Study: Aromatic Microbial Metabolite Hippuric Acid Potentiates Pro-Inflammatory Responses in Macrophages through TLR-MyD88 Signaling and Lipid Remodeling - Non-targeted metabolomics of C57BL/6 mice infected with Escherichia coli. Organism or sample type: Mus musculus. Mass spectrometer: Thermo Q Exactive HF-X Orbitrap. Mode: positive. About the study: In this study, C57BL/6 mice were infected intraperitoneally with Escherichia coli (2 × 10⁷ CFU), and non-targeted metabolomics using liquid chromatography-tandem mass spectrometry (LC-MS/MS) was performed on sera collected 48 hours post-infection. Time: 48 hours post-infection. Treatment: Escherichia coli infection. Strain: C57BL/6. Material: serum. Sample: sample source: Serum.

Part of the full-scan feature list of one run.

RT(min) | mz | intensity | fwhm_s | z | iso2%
9.93 | 118.0866 | 6.4e6 | 45 | - | -
9.93 | 88.0760 | 4.4e6 | 20 | - | -
9.93 | 278.1254 | 9.3e5 | 10 | 1 | -
9.93 | 308.0917 | 5.6e5 | 16 | - | -
9.93 | 248.0426 | 4.8e5 | 9 | - | -
9.93 | 180.0871 | 4.2e5 | 6 | - | -
9.93 | 253.0090 | 4.2e5 | 7 | - | -
9.93 | 156.0773 | 3.7e5 | 19 | - | -
9.93 | 263.1244 | 3.3e5 | 8 | - | -
9.93 | 338.1452 | 3.3e5 | 34 | - | -
9.93 | 285.1199 | 2.9e5 | 9 | - | -
9.95 | 262.1040 | 3.3e6 | 7 | 1 | -
9.95 | 161.1290 | 1.2e6 | 10 | - | -
9.95 | 168.0296 | 4.4e5 | 11 | - | -
9.95 | 351.1228 | 4.3e5 | 7 | - | -
9.95 | 231.0270 | 3.2e5 | 9 | - | -
9.97 | 104.0720 | 5.4e5 | 5 | - | -
9.97 | 469.1399 | 4.3e5 | 9 | 1 | -
9.99 | 59.0608 | 4.5e6 | 10 | - | -
9.99 | 240.1429 | 5.9e5 | 415 | - | -
9.99 | 203.0532 | 3.7e5 | 18 | - | -
9.99 | 142.9485 | 2.7e5 | 6 | - | -
10.01 | 164.0744 | 7.0e5 | 10 | - | -
10.01 | 164.0088 | 3.4e5 | 8 | - | -
10.01 | 379.1355 | 3.2e5 | 7 | - | -
10.03 | 180.0887 | 9.3e5 | 9 | - | -
10.05 | 142.0269 | 5.0e6 | 10 | - | -
10.05 | 98.9845 | 3.6e6 | 3 | - | -
10.05 | 212.0923 | 1.3e6 | 7 | - | -
10.05 | 459.9036 | 7.8e5 | 7 | - | -
10.05 | 133.0805 | 5.9e5 | 5 | - | -
10.05 | 654.7720 | 3.5e5 | 20 | - | -
10.07 | 120.9665 | 4.5e5 | 16 | - | -
10.07 | 556.7949 | 3.1e5 | 20 | - | -
10.07 | 335.0743 | 3.0e5 | 7 | - | -
10.09 | 97.0288 | 4.2e5 | 10 | - | -
10.09 | 636.7612 | 3.4e5 | 11 | - | -
10.09 | 274.9487 | 2.8e5 | 15 | - | -
10.10 | 59.0608 | 4.4e6 | 10 | - | -
10.10 | 196.9617 | 4.1e6 | 9 | - | -
10.10 | 198.0978 | 2.9e6 | 11 | 1 | -
10.10 | 140.0112 | 1.4e6 | 9 | - | -
10.10 | 116.0111 | 1.2e6 | 10 | - | -
10.10 | 400.9015 | 6.4e5 | 11 | - | -
10.10 | 433.8879 | 6.1e5 | 14 | - | -
10.10 | 514.8386 | 4.4e5 | 11 | - | -
10.12 | 116.1074 | 1.3e6 | 7 | - | -
10.12 | 438.8434 | 1.2e6 | 18 | - | -
10.14 | 279.0482 | 8.5e5 | 9 | - | -
10.14 | 152.0711 | 6.9e5 | 9 | - | -
10.14 | 110.0604 | 4.5e5 | 9 | - | -
10.14 | 414.8852 | 3.0e5 | 24 | - | -
10.14 | 218.9437 | 2.7e5 | 12 | - | -
10.16 | 205.0826 | 4.8e5 | 9 | - | -
10.18 | 98.9845 | 5.8e6 | 6 | - | -
10.18 | 198.0767 | 5.3e5 | 9 | - | -
10.20 | 184.0739 | 2.0e6 | 19 | - | -
10.20 | 143.1184 | 1.6e6 | 14 | - | -
10.20 | 126.0918 | 1.3e6 | 12 | - | -
10.22 | 427.0961 | 4.8e6 | 11 | 1 | 9
10.22 | 88.0760 | 4.3e6 | 20 | - | -
10.22 | 483.0159 | 2.4e6 | 11 | 1 | 43
10.22 | 141.1139 | 2.3e6 | 51 | - | -
10.22 | 172.1337 | 2.2e6 | 28 | - | -
10.22 | 336.8948 | 1.5e6 | 25 | - | -
10.22 | 152.0558 | 4.7e5 | 9 | - | -
10.22 | 580.9931 | 4.0e5 | 11 | - | -
10.24 | 109.0288 | 2.0e6 | 9 | 1 | -
10.24 | 116.1074 | 2.0e6 | 14 | 1 | -
10.24 | 278.0643 | 3.3e5 | 18 | - | -
10.24 | 353.9214 | 3.0e5 | 27 | - | -
10.27 | 114.0918 | 5.7e6 | 34 | - | -
10.27 | 233.1503 | 5.6e5 | 9 | - | -
10.27 | 98.0968 | 3.4e5 | 15 | - | -
10.29 | 59.0608 | 4.4e6 | 7 | - | -
10.29 | 250.0386 | 4.9e5 | 18 | - | -
10.29 | 342.6251 | 2.8e5 | 14 | 2 | -
10.31 | 276.1561 | 1.4e6 | 8 | 1 | -
10.31 | 256.9284 | 7.3e5 | 35 | - | -
10.33 | 358.8768 | 4.4e5 | 23 | - | -
10.37 | 223.0754 | 6.0e5 | 10 | - | -
10.37 | 231.0118 | 4.1e5 | 11 | - | -
10.37 | 273.0376 | 2.7e5 | 11 | - | -
10.39 | 61.0400 | 1.9e6 | 92 | - | -
10.39 | 243.0271 | 1.6e6 | 9 | 1 | -
10.39 | 226.0564 | 1.3e6 | 11 | - | -
10.39 | 176.9621 | 1.1e6 | 49 | - | -
10.39 | 261.0377 | 1.1e6 | 8 | - | -
10.39 | 219.0059 | 5.1e5 | 8 | - | -
10.39 | 266.0699 | 4.5e5 | 9 | - | -
10.39 | 237.0166 | 3.1e5 | 10 | - | -
10.41 | 59.0608 | 4.5e6 | 7 | - | -
10.41 | 135.1020 | 3.7e6 | 37 | - | -
10.41 | 283.0196 | 7.1e5 | 16 | - | -
10.41 | 291.1193 | 4.2e5 | 9 | - | -
10.42 | 428.0803 | 9.1e5 | 8 | 1 | 8
10.44 | 357.1235 | 5.1e5 | 20 | - | -
10.44 | 278.9104 | 4.0e5 | 24 | - | -
10.46 | 195.1234 | 1.7e6 | 21 | - | -
10.46 | 316.9049 | 2.9e5 | 44 | - | -
10.48 | 59.0608 | 5.1e6 | 10 | - | -
10.48 | 353.1351 | 7.0e5 | 9 | 1 | -
10.48 | 279.6869 | 6.6e5 | 11 | 2 | -
10.48 | 405.0103 | 3.4e5 | 9 | - | -
10.50 | 194.0852 | 6.2e6 | 10 | - | -
10.54 | 291.1305 | 8.3e5 | 8 | 1 | -
10.58 | 114.0918 | 5.3e6 | 6 | - | -
10.58 | 243.1442 | 9.9e5 | 7 | - | -
10.60 | 177.0512 | 4.0e6 | 8 | 1 | -
10.60 | 134.0452 | 1.8e6 | 8 | - | -
10.60 | 199.0331 | 4.7e5 | 8 | - | -
10.60 | 159.0405 | 2.9e5 | 8 | - | -
10.63 | 142.9485 | 5.3e5 | 32 | - | -
10.63 | 176.1650 | 3.9e5 | 13 | - | -
10.63 | 391.1830 | 3.2e5 | 9 | - | -
10.65 | 234.1091 | 4.6e5 | 13 | - | -
10.71 | 194.0851 | 6.1e6 | 7 | - | -
10.71 | 135.1020 | 3.4e6 | 15 | - | -
10.73 | 277.1036 | 4.2e6 | 7 | 1 | -
10.73 | 239.1395 | 4.2e6 | 91 | - | -
10.73 | 283.0194 | 2.9e6 | 9 | 1 | -
10.73 | 225.0164 | 2.5e6 | 8 | 1 | -
10.73 | 278.0641 | 2.2e6 | 9 | 1 | -
10.73 | 127.0393 | 2.0e6 | 9 | 1 | -
10.73 | 261.0375 | 1.3e6 | 9 | - | -
10.73 | 243.0270 | 7.1e5 | 9 | - | -
10.73 | 282.0647 | 6.9e5 | 8 | - | -
10.73 | 741.0763 | 4.5e5 | 5 | - | -
10.73 | 710.0789 | 4.3e5 | 14 | - | -
10.73 | 109.0287 | 3.8e5 | 8 | - | -
10.73 | 621.5704 | 3.0e5 | 18 | - | -
10.73 | 521.0679 | 2.9e5 | 7 | - | -
10.75 | 176.9718 | 3.2e6 | 54 | - | -
10.75 | 243.0729 | 2.3e6 | 8 | 1 | -
10.75 | 151.0970 | 2.2e6 | 47 | - | -
10.75 | 375.1152 | 1.8e6 | 8 | 1 | -
10.75 | 195.1233 | 1.8e6 | 76 | - | -
10.75 | 98.9845 | 1.7e6 | 11 | - | -
10.75 | 207.0059 | 8.9e5 | 8 | - | -
10.75 | 484.2775 | 6.0e5 | 9 | 1 | -
10.75 | 308.0917 | 4.3e5 | 42 | - | -
10.75 | 621.1942 | 3.2e5 | 6 | 2 | -
10.75 | 140.0111 | 2.9e5 | 10 | - | -
10.77 | 205.1189 | 3.3e6 | 10 | 1 | -
10.77 | 709.7925 | 5.4e5 | 10 | - | -
10.77 | 560.0800 | 4.1e5 | 14 | - | -
10.77 | 710.2223 | 3.8e5 | 23 | - | -
10.77 | 697.4830 | 2.8e5 | 8 | - | -
10.80 | 621.3197 | 4.4e5 | 15 | 2 | -
10.80 | 621.4454 | 4.2e5 | 17 | - | -
10.82 | 709.9360 | 5.1e5 | 22 | - | -
10.84 | 305.0986 | 9.0e5 | 8 | - | -
10.84 | 212.0900 | 8.0e5 | 42 | - | -
10.84 | 238.0386 | 7.7e5 | 18 | - | -
10.84 | 263.0879 | 4.0e5 | 9 | - | -
10.84 | 148.0609 | 3.7e5 | 14 | - | -
10.86 | 59.0607 | 4.8e6 | 20 | - | -
10.86 | 360.1296 | 6.4e5 | 11 | 1 | -
10.86 | 740.8876 | 5.7e5 | 14 | - | -
10.88 | 234.0777 | 9.8e5 | 35 | - | -
10.88 | 192.0508 | 4.6e5 | 8 | - | -
10.88 | 252.0542 | 4.2e5 | 8 | - | -
10.88 | 315.1590 | 3.6e5 | 15 | - | -
10.88 | 612.9103 | 3.3e5 | 9 | - | -
10.90 | 140.9952 | 9.7e5 | 9 | - | -
10.90 | 208.9828 | 8.6e5 | 9 | - | -
10.90 | 340.0816 | 5.4e5 | 9 | - | -
10.92 | 187.0008 | 4.5e6 | 10 | 1 | -
10.92 | 204.0274 | 1.3e6 | 9 | - | -
10.92 | 741.1380 | 8.9e5 | 9 | - | -
10.92 | 741.3264 | 5.0e5 | 16 | - | -
10.92 | 364.1359 | 4.0e5 | 8 | - | -
10.92 | 691.0629 | 2.9e5 | 8 | - | -
10.94 | 669.0806 | 6.7e6 | 9 | 1 | 45
10.94 | 171.1133 | 6.0e6 | 43 | - | -
10.94 | 76.0759 | 5.1e6 | 15 | 1 | -
10.94 | 741.0133 | 1.2e6 | 15 | - | -
10.94 | 741.0755 | 9.1e5 | 12 | - | -
10.94 | 156.9911 | 7.1e5 | 47 | - | -
10.94 | 673.0718 | 5.0e5 | 9 | 1 | -
10.94 | 635.1430 | 4.7e5 | 9 | - | -
10.94 | 68.1277 | 4.4e5 | 8 | - | -
10.94 | 484.1179 | 3.9e5 | 9 | - | -
10.94 | 68.1283 | 2.9e5 | 7 | - | -
10.94 | 76.7697 | 2.7e5 | 9 | - | -
10.94 | 660.1349 | 2.7e5 | 7 | - | -
10.96 | 335.0438 | 3.1e6 | 8 | - | -
10.96 | 308.0819 | 2.3e6 | 9 | 2 | -
10.96 | 336.0415 | 1.5e6 | 8 | 2 | -
10.96 | 58.0655 | 1.2e6 | 14 | - | -
10.96 | 740.9505 | 7.2e5 | 16 | - | -
10.96 | 335.5457 | 6.1e5 | 9 | - | -
10.96 | 104.0721 | 3.9e5 | 6 | - | -
10.96 | 697.5426 | 3.8e5 | 21 | - | -
10.97 | 276.1561 | 2.1e6 | 8 | 1 | -
10.97 | 304.1622 | 9.2e5 | 8 | - | -
10.97 | 556.1392 | 3.8e5 | 9 | - | -
10.99 | 277.1036 | 6.2e5 | 9 | - | -
10.99 | 362.9648 | 5.7e5 | 11 | - | -
10.99 | 291.0829 | 5.6e5 | 9 | - | -
